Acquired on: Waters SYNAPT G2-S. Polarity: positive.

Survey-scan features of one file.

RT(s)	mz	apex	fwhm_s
8	177.054	1.3e2	12
9	539.930	1.2e2	6
10	175.112	1.1e2	15
10	290.906	1.0e2	8
10	280.096	6.6e1	7
11	240.121	2.9e2	20
11	275.077	2.0e2	16
11	877.801	1.5e2	18
11	879.820	1.5e2	15
11	121.101	1.4e2	9
11	142.035	1.3e2	9
11	155.105	1.2e2	6
11	131.085	1.2e2	7
11	138.128	9.6e1	8
11	147.117	7.6e1	7
13	235.055	2.8e2	18
13	612.184	1.6e2	11
13	163.147	1.4e2	6
13	475.895	1.2e2	5
14	538.169	2.7e2	9
15	174.128	2.1e2	9
15	167.118	1.0e2	10
16	158.997	2.7e2	18
16	215.132	2.6e2	16
16	547.915	2.3e2	9
16	158.950	1.4e2	14
16	157.042	1.1e2	10
16	192.138	8.1e1	13
17	119.086	2.0e2	18
17	878.824	1.9e2	12
17	539.164	8.4e1	14
18	362.898	2.5e2	5
18	448.896	1.6e2	10
19	164.105	1.3e2	10
19	611.192	1.2e2	7
19	170.119	1.0e2	7
19	397.887	8.2e1	11
20	127.076	1.8e2	8
20	153.128	1.6e2	19
20	151.110	1.4e2	13
20	183.101	1.2e2	15
20	161.076	1.1e2	12
20	116.108	7.6e1	11
21	366.963	1.9e2	7
21	890.775	1.5e2	12
21	271.975	1.3e2	19
21	130.065	1.1e2	7
22	537.172	2.6e2	8
22	232.989	1.1e2	11
23	279.095	1.6e2	7
23	892.802	1.4e2	12
25	180.089	2.6e2	5
25	207.159	2.5e2	5
25	141.091	1.6e2	8
25	197.955	1.4e2	17
25	851.784	1.3e2	14
26	219.050	2.7e2	9
26	167.108	2.1e2	8
26	136.111	1.7e2	16
26	904.837	9.4e1	4
27	172.170	1.7e2	35
27	822.753	1.5e2	14
27	216.122	1.0e2	15
28	469.939	2.7e2	12
28	611.187	2.4e2	10
28	475.893	1.2e2	13
29	321.902	1.1e2	6
30	121.101	2.2e2	19
30	135.117	1.6e2	13
30	260.937	1.3e2	15
30	138.128	1.2e2	10
31	137.079	1.5e2	22
31	175.054	1.0e2	10
32	205.087	1.5e2	9
32	151.058	1.4e2	12
32	625.896	8.6e1	6
33	235.168	9.9e1	15
33	684.203	8.1e1	12
34	177.127	2.4e2	13
34	165.091	1.7e2	29
34	234.988	1.0e2	11
35	152.107	2.0e2	19
35	128.953	1.7e2	16
35	850.777	1.6e2	14
35	876.811	1.5e2	9
35	848.760	1.0e2	9
35	532.854	1.0e2	10
37	144.081	1.1e2	12
37	123.081	9.0e1	8
38	366.965	2.7e2	14
38	474.895	2.4e2	4
38	135.081	1.8e2	7
38	848.772	1.6e2	10
38	234.941	1.6e2	20
38	192.944	1.2e2	6
39	610.189	2.1e2	7
39	133.100	2.1e2	15
39	101.060	1.4e2	18
39	139.112	1.1e2	19
39	902.807	1.1e2	12
39	445.117	9.7e1	9
40	199.170	2.4e2	18
40	612.178	1.4e2	15
41	139.076	1.1e2	7
41	158.953	7.2e1	8
42	125.096	1.0e2	6
42	138.127	6.5e1	7
43	180.088	1.6e2	8
43	872.767	1.2e2	10
44	279.094	3.6e2	5
44	172.153	1.3e2	16
44	149.097	1.2e2	8
44	236.929	8.0e1	5
44	111.080	7.4e1	6
45	357.171	1.6e2	12
46	215.123	2.3e2	13
46	852.801	2.1e2	19
46	111.044	1.7e2	13
46	170.116	1.2e2	14
46	213.184	9.0e1	7
46	277.922	7.8e1	4
47	611.187	1.5e2	10
47	121.073	1.0e2	13
47	143.019	9.9e1	9
49	136.112	1.5e2	8
49	161.060	1.2e2	7
49	137.096	1.0e2	10
49	718.845	8.3e1	10
51	362.900	1.7e2	8
51	115.075	1.5e2	12
51	864.765	9.6e1	10
52	378.907	1.4e2	11
52	192.944	1.1e2	8
53	172.170	1.0e2	8
53	205.087	9.9e1	6
54	139.075	1.5e2	7
55	258.065	1.3e2	10
